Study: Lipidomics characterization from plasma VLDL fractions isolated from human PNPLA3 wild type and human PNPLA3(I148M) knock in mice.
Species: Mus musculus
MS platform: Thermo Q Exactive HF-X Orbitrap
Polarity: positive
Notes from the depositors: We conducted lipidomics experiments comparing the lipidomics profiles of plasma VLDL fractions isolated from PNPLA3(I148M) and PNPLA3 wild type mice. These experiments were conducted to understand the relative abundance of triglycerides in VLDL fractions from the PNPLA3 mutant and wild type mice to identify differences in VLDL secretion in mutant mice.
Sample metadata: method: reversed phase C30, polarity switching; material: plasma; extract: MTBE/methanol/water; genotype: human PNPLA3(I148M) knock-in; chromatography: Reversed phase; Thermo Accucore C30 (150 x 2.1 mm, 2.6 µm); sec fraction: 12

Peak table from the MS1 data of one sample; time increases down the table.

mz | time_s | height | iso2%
522.509 | 1455 | 1.3e5 | -
339.214 | 1455 | 1.3e5 | -
222.171 | 1455 | 1.3e5 | -
669.629 | 1456 | 2.0e5 | -
252.181 | 1456 | 2.0e5 | -
263.187 | 1456 | 1.9e5 | -
270.156 | 1456 | 1.6e5 | -
235.192 | 1456 | 1.4e5 | -
254.161 | 1457 | 1.9e5 | -
757.693 | 1457 | 1.5e5 | -
429.319 | 1457 | 1.5e5 | -
279.158 | 1457 | 1.4e5 | -
444.186 | 1457 | 1.4e5 | -
518.260 | 1458 | 2.0e5 | -
533.541 | 1458 | 1.8e5 | -
509.475 | 1458 | 1.6e5 | -
332.149 | 1458 | 1.6e5 | -
217.120 | 1458 | 1.6e5 | -
674.620 | 1458 | 1.2e5 | -
381.149 | 1459 | 2.9e5 | -
475.393 | 1459 | 1.7e5 | -
689.643 | 1459 | 1.7e5 | -
225.207 | 1459 | 1.5e5 | -
225.160 | 1459 | 1.3e5 | -
354.285 | 1459 | 1.3e5 | -
357.152 | 1460 | 1.3e5 | -
798.721 | 1460 | 1.2e5 | -
293.197 | 1462 | 1.6e5 | -
204.124 | 1462 | 1.6e5 | -
320.147 | 1462 | 1.4e5 | -
276.157 | 1463 | 1.5e5 | -
343.234 | 1463 | 1.3e5 | -
206.133 | 1463 | 1.1e5 | -
993.068 | 1464 | 2.8e5 | -
744.674 | 1464 | 2.2e5 | -
1071.939 | 1464 | 1.6e5 | -
937.005 | 1464 | 1.6e5 | -
658.511 | 1465 | 2.0e5 | -
801.494 | 1465 | 1.8e5 | -
309.154 | 1465 | 1.7e5 | -
257.136 | 1465 | 1.7e5 | -
384.347 | 1465 | 1.7e5 | -
213.171 | 1465 | 1.5e5 | -
791.690 | 1465 | 1.4e5 | -
563.534 | 1466 | 1.8e5 | -
321.264 | 1466 | 1.7e5 | -
600.469 | 1466 | 1.5e5 | -
381.340 | 1466 | 1.3e5 | -
432.238 | 1467 | 2.1e5 | -
259.152 | 1467 | 1.7e5 | -
496.385 | 1467 | 1.4e5 | -
245.161 | 1467 | 1.4e5 | -
378.321 | 1468 | 1.6e5 | -
524.367 | 1468 | 1.6e5 | -
219.145 | 1469 | 2.8e5 | -
294.155 | 1469 | 1.8e5 | -
743.678 | 1469 | 1.7e5 | -
875.756 | 1469 | 1.6e5 | -
393.298 | 1469 | 1.6e5 | -
285.192 | 1469 | 1.3e5 | -
227.100 | 1470 | 3.7e5 | -
271.176 | 1470 | 1.9e5 | -
224.150 | 1470 | 1.8e5 | -
275.147 | 1470 | 1.7e5 | -
466.375 | 1470 | 1.4e5 | -
453.325 | 1470 | 1.4e5 | -
263.112 | 1470 | 1.2e5 | -
248.124 | 1471 | 2.0e5 | -
329.157 | 1471 | 1.6e5 | -
815.718 | 1471 | 1.4e5 | -
273.131 | 1471 | 1.7e5 | -
214.180 | 1471 | 1.5e5 | -
666.603 | 1471 | 1.3e5 | -
1043.030 | 1472 | 2.4e5 | -
319.284 | 1472 | 2.2e5 | -
293.172 | 1472 | 1.7e5 | -
549.538 | 1472 | 1.7e5 | -
1155.155 | 1472 | 1.7e5 | -
257.070 | 1472 | 1.4e5 | -
320.256 | 1473 | 1.9e5 | -
452.358 | 1473 | 1.7e5 | -
286.134 | 1473 | 1.5e5 | -
264.181 | 1473 | 1.5e5 | -
245.161 | 1473 | 1.4e5 | -
420.332 | 1473 | 1.3e5 | -
859.762 | 1473 | 1.3e5 | -
325.260 | 1473 | 1.2e5 | -
367.171 | 1473 | 1.2e5 | -
965.037 | 1474 | 1.8e5 | -
205.075 | 1474 | 1.3e5 | -
308.243 | 1475 | 2.3e5 | -
265.127 | 1476 | 2.4e5 | -
735.637 | 1476 | 2.1e5 | -
571.462 | 1476 | 1.8e5 | -
969.889 | 1476 | 1.5e5 | -
368.316 | 1476 | 1.2e5 | -
343.234 | 1476 | 1.1e5 | -
301.126 | 1477 | 1.6e5 | -
830.710 | 1478 | 1.8e5 | -
357.152 | 1478 | 1.7e5 | -
216.146 | 1478 | 1.4e5 | -
211.144 | 1478 | 1.3e5 | -
261.196 | 1478 | 1.9e5 | -
209.165 | 1478 | 1.6e5 | -
689.644 | 1478 | 1.6e5 | -
201.123 | 1478 | 1.5e5 | -
294.155 | 1479 | 2.0e5 | -
937.006 | 1480 | 1.3e5 | -
409.372 | 1480 | 1.2e5 | -
440.314 | 1481 | 1.6e5 | -
245.136 | 1481 | 1.6e5 | -
229.105 | 1481 | 1.5e5 | -
281.234 | 1481 | 1.5e5 | -
303.254 | 1481 | 1.4e5 | -
429.319 | 1481 | 1.4e5 | -
990.866 | 1482 | 2.2e5 | -
339.214 | 1482 | 1.5e5 | -
533.541 | 1482 | 1.5e5 | -
765.720 | 1483 | 2.0e5 | -
361.233 | 1483 | 1.6e5 | -
293.197 | 1483 | 1.4e5 | -
219.124 | 1483 | 1.2e5 | -
325.198 | 1484 | 2.0e5 | -
214.180 | 1484 | 1.7e5 | -
343.246 | 1485 | 1.9e5 | -
321.265 | 1485 | 1.7e5 | -
257.136 | 1485 | 1.5e5 | -
281.172 | 1485 | 1.8e5 | -
466.376 | 1485 | 1.6e5 | -
252.109 | 1486 | 2.0e5 | -
419.315 | 1486 | 1.8e5 | -
275.146 | 1486 | 1.2e5 | -
1126.122 | 1487 | 2.7e5 | -
748.524 | 1487 | 2.6e5 | -
469.393 | 1487 | 2.0e5 | -
320.256 | 1487 | 1.9e5 | -
638.628 | 1487 | 1.8e5 | -
278.160 | 1487 | 1.7e5 | -
279.158 | 1487 | 1.7e5 | -
689.643 | 1487 | 1.6e5 | -
444.186 | 1487 | 1.5e5 | -
222.171 | 1487 | 1.3e5 | -
989.863 | 1488 | 3.1e5 | -
453.398 | 1488 | 1.7e5 | -
369.261 | 1488 | 1.6e5 | -
524.367 | 1488 | 1.6e5 | -
309.153 | 1488 | 1.5e5 | -
219.124 | 1488 | 1.3e5 | -
323.219 | 1489 | 1.5e5 | -
875.757 | 1489 | 1.3e5 | -
706.594 | 1489 | 1.2e5 | -
293.208 | 1490 | 1.8e5 | -
281.233 | 1490 | 1.6e5 | -
272.186 | 1490 | 1.6e5 | -
994.072 | 1490 | 1.6e5 | -
1072.943 | 1490 | 1.3e5 | -
455.377 | 1491 | 2.9e5 | -
452.358 | 1491 | 2.1e5 | -
228.146 | 1491 | 1.9e5 | -
238.191 | 1491 | 1.4e5 | -
225.207 | 1491 | 1.3e5 | -
717.614 | 1492 | 2.9e5 | -
1098.090 | 1492 | 2.9e5 | -
222.135 | 1492 | 1.9e5 | -
251.125 | 1492 | 1.6e5 | -
600.468 | 1492 | 1.5e5 | -
276.157 | 1492 | 1.4e5 | -
273.131 | 1492 | 1.2e5 | -
432.281 | 1492 | 1.9e5 | -
791.690 | 1492 | 1.5e5 | -
499.404 | 1492 | 1.5e5 | -
414.269 | 1492 | 1.3e5 | -
204.159 | 1493 | 1.9e5 | -
444.324 | 1494 | 2.3e5 | -
240.171 | 1494 | 2.2e5 | -
430.364 | 1494 | 1.7e5 | -
205.075 | 1494 | 1.4e5 | -
269.136 | 1494 | 1.4e5 | -
421.352 | 1495 | 2.3e5 | -
668.618 | 1495 | 2.0e5 | -
281.172 | 1495 | 1.6e5 | -
420.332 | 1495 | 1.4e5 | -
216.159 | 1495 | 1.1e5 | -
311.256 | 1496 | 2.1e5 | -
204.124 | 1496 | 1.9e5 | -
740.701 | 1496 | 1.6e5 | -
310.112 | 1496 | 1.5e5 | -
751.633 | 1497 | 2.9e5 | -
669.629 | 1497 | 2.0e5 | -
830.710 | 1497 | 1.8e5 | -
757.693 | 1497 | 1.6e5 | -
295.151 | 1497 | 1.6e5 | -
477.478 | 1497 | 1.6e5 | -
264.181 | 1497 | 1.6e5 | -
293.270 | 1498 | 2.7e5 | -
1049.131 | 1498 | 2.0e5 | -
735.638 | 1498 | 1.8e5 | -
547.289 | 1498 | 1.7e5 | -
263.111 | 1498 | 1.5e5 | -
249.146 | 1498 | 1.3e5 | -
390.298 | 1499 | 2.6e5 | -
658.511 | 1499 | 1.9e5 | -
453.325 | 1499 | 1.8e5 | -
378.321 | 1499 | 1.7e5 | -
279.157 | 1499 | 1.5e5 | -
475.393 | 1499 | 1.5e5 | -
407.334 | 1499 | 1.5e5 | -
705.591 | 1499 | 2.8e5 | -
746.660 | 1499 | 2.5e5 | -
271.176 | 1499 | 1.7e5 | -
225.160 | 1499 | 1.2e5 | -
381.340 | 1500 | 1.6e5 | -
224.150 | 1500 | 1.6e5 | -
230.175 | 1500 | 1.5e5 | -
339.250 | 1500 | 1.4e5 | -
360.324 | 1501 | 2.2e5 | -
213.171 | 1501 | 2.1e5 | -
288.130 | 1501 | 1.6e5 | -
233.101 | 1501 | 1.4e5 | -
329.245 | 1501 | 1.3e5 | -
769.693 | 1502 | 1.8e5 | -
211.097 | 1502 | 1.6e5 | -
214.180 | 1502 | 1.5e5 | -
356.285 | 1503 | 2.6e5 | -
320.146 | 1503 | 1.5e5 | -
1155.155 | 1504 | 1.8e5 | -
638.628 | 1504 | 1.3e5 | -
686.440 | 1505 | 1.9e5 | -
549.539 | 1505 | 1.8e5 | -
691.612 | 1505 | 1.4e5 | -
293.197 | 1505 | 1.3e5 | -
250.130 | 1505 | 1.3e5 | -
301.126 | 1506 | 1.9e5 | -
1022.103 | 1506 | 1.8e5 | -
294.155 | 1506 | 1.8e5 | -
310.112 | 1506 | 1.7e5 | -
419.315 | 1506 | 1.6e5 | -
240.153 | 1506 | 1.5e5 | -
231.120 | 1506 | 2.4e5 | -
313.996 | 1506 | 2.1e5 | -
547.289 | 1506 | 1.8e5 | -
600.468 | 1506 | 1.6e5 | -
725.688 | 1506 | 1.5e5 | -
408.332 | 1506 | 1.5e5 | -
367.171 | 1506 | 1.5e5 | -
420.347 | 1506 | 1.2e5 | -
278.269 | 1507 | 2.0e5 | -
432.238 | 1507 | 1.8e5 | -
295.151 | 1507 | 1.5e5 | -
571.461 | 1507 | 1.4e5 | -
791.689 | 1507 | 1.4e5 | -
830.710 | 1508 | 1.7e5 | -
453.398 | 1508 | 1.7e5 | -
225.207 | 1508 | 1.4e5 | -
814.715 | 1509 | 2.7e5 | -
335.978 | 1509 | 1.8e5 | -
444.186 | 1509 | 1.6e5 | -
368.316 | 1509 | 1.3e5 | -
361.033 | 1509 | 1.3e5 | -
685.436 | 1510 | 3.9e5 | -
229.191 | 1510 | 1.5e5 | -
369.298 | 1511 | 2.5e5 | -
994.072 | 1512 | 1.8e5 | -
363.154 | 1512 | 1.4e5 | -
207.085 | 1513 | 3.6e5 | -
210.085 | 1513 | 2.1e5 | -
406.293 | 1513 | 2.0e5 | -
229.105 | 1513 | 2.0e5 | -
420.332 | 1513 | 1.5e5 | -
351.330 | 1513 | 1.8e5 | -
261.242 | 1514 | 1.7e5 | -
272.155 | 1515 | 3.4e5 | -
365.136 | 1515 | 2.8e5 | -
287.147 | 1515 | 2.4e5 | -
261.196 | 1515 | 1.9e5 | -
365.155 | 1515 | 1.8e5 | -
263.081 | 1515 | 1.8e5 | -
220.106 | 1516 | 2.0e5 | -
332.149 | 1516 | 1.6e5 | -
341.112 | 1517 | 2.6e5 | -
204.124 | 1517 | 2.0e5 | -
453.325 | 1517 | 1.5e5 | -
338.217 | 1517 | 1.5e5 | -
571.461 | 1517 | 1.4e5 | -
425.287 | 1518 | 2.3e5 | -
316.172 | 1518 | 2.2e5 | -
248.187 | 1518 | 2.1e5 | -
230.101 | 1518 | 1.7e5 | -
240.108 | 1519 | 3.5e5 | -
257.070 | 1519 | 2.9e5 | -
241.070 | 1519 | 2.9e5 | -
271.176 | 1519 | 2.7e5 | -
251.125 | 1519 | 2.6e5 | -
343.224 | 1519 | 2.4e5 | -
248.112 | 1519 | 2.3e5 | -
243.091 | 1519 | 2.3e5 | -
281.160 | 1519 | 2.3e5 | -
257.114 | 1519 | 2.2e5 | -
243.145 | 1520 | 3.9e5 | -
210.160 | 1520 | 3.7e5 | -
263.149 | 1520 | 3.2e5 | -
276.157 | 1520 | 3.1e5 | -
309.228 | 1520 | 3.1e5 | -
331.209 | 1520 | 3.1e5 | -
267.144 | 1520 | 3.0e5 | -
249.133 | 1520 | 2.9e5 | -
385.293 | 1520 | 2.8e5 | -
293.197 | 1520 | 2.8e5 | -
457.277 | 1520 | 2.7e5 | -
220.119 | 1520 | 2.6e5 | -
311.208 | 1520 | 2.5e5 | -
303.254 | 1520 | 2.5e5 | -
307.176 | 1520 | 2.3e5 | -
277.069 | 1520 | 2.2e5 | -
321.264 | 1520 | 2.0e5 | -
258.156 | 1520 | 3.7e5 | -
282.117 | 1520 | 3.1e5 | -
233.078 | 1520 | 2.9e5 | -
343.209 | 1520 | 2.8e5 | -
249.207 | 1520 | 2.8e5 | -
297.192 | 1520 | 2.6e5 | -
296.171 | 1520 | 2.6e5 | -
263.223 | 1520 | 2.5e5 | -
395.240 | 1520 | 2.4e5 | -
297.228 | 1520 | 2.1e5 | -
343.234 | 1520 | 2.0e5 | -
208.144 | 1520 | 2.0e5 | -
296.133 | 1521 | 3.8e5 | -
381.224 | 1521 | 3.4e5 | -
267.156 | 1521 | 3.3e5 | -
365.229 | 1521 | 3.2e5 | -
336.177 | 1521 | 3.2e5 | -
329.157 | 1521 | 3.2e5 | -
276.145 | 1521 | 3.2e5 | -
397.231 | 1521 | 3.1e5 | -
295.956 | 1521 | 3.1e5 | -
277.202 | 1521 | 2.8e5 | -
218.126 | 1521 | 2.8e5 | -
255.145 | 1521 | 2.8e5 | -
232.155 | 1521 | 2.7e5 | -
212.114 | 1521 | 2.7e5 | -
379.208 | 1521 | 2.6e5 | -
322.162 | 1521 | 2.5e5 | -
307.213 | 1521 | 2.5e5 | -
238.130 | 1521 | 2.4e5 | -
321.192 | 1521 | 2.4e5 | -
279.144 | 1521 | 2.3e5 | -
369.224 | 1521 | 2.3e5 | -
294.155 | 1521 | 2.1e5 | -
373.307 | 1521 | 1.9e5 | -
294.192 | 1521 | 1.8e5 | -
427.205 | 1521 | 1.8e5 | -
356.204 | 1522 | 3.9e5 | -
382.183 | 1522 | 3.9e5 | -
210.135 | 1522 | 3.8e5 | -
357.188 | 1522 | 3.8e5 | -
384.199 | 1522 | 3.5e5 | -
261.171 | 1522 | 3.3e5 | -
350.193 | 1522 | 3.2e5 | -
372.199 | 1522 | 3.2e5 | -
354.187 | 1522 | 3.1e5 | -
262.129 | 1522 | 3.0e5 | -
266.124 | 1522 | 2.9e5 | -
377.204 | 1522 | 2.9e5 | -
340.172 | 1522 | 2.8e5 | -
347.219 | 1522 | 2.8e5 | -
305.157 | 1522 | 2.7e5 | -
399.210 | 1522 | 2.7e5 | -
282.192 | 1522 | 2.7e5 | -
250.129 | 1522 | 2.7e5 | -
393.199 | 1522 | 2.7e5 | -
247.192 | 1522 | 2.6e5 | -
387.323 | 1522 | 2.6e5 | -
324.177 | 1522 | 2.6e5 | -
280.139 | 1522 | 2.5e5 | -
262.050 | 1522 | 2.5e5 | -
349.209 | 1522 | 2.4e5 | -
283.151 | 1522 | 2.4e5 | -
330.188 | 1522 | 2.3e5 | -
224.863 | 1522 | 2.2e5 | -
302.234 | 1522 | 2.2e5 | -
278.160 | 1522 | 2.2e5 | -
423.209 | 1522 | 2.2e5 | -
355.245 | 1522 | 2.2e5 | -
335.144 | 1522 | 2.1e5 | -
356.909 | 1522 | 2.1e5 | -
347.194 | 1522 | 2.1e5 | -
363.250 | 1522 | 2.0e5 | -
272.135 | 1522 | 2.0e5 | -
286.151 | 1522 | 1.9e5 | -
257.136 | 1522 | 1.8e5 | -
276.182 | 1522 | 1.8e5 | -
278.234 | 1522 | 1.8e5 | -
355.172 | 1522 | 1.7e5 | -
307.150 | 1523 | 3.7e5 | -
233.140 | 1523 | 3.7e5 | -
266.197 | 1523 | 3.5e5 | -
451.203 | 1523 | 3.4e5 | -
274.151 | 1523 | 3.3e5 | -
219.161 | 1523 | 3.3e5 | -
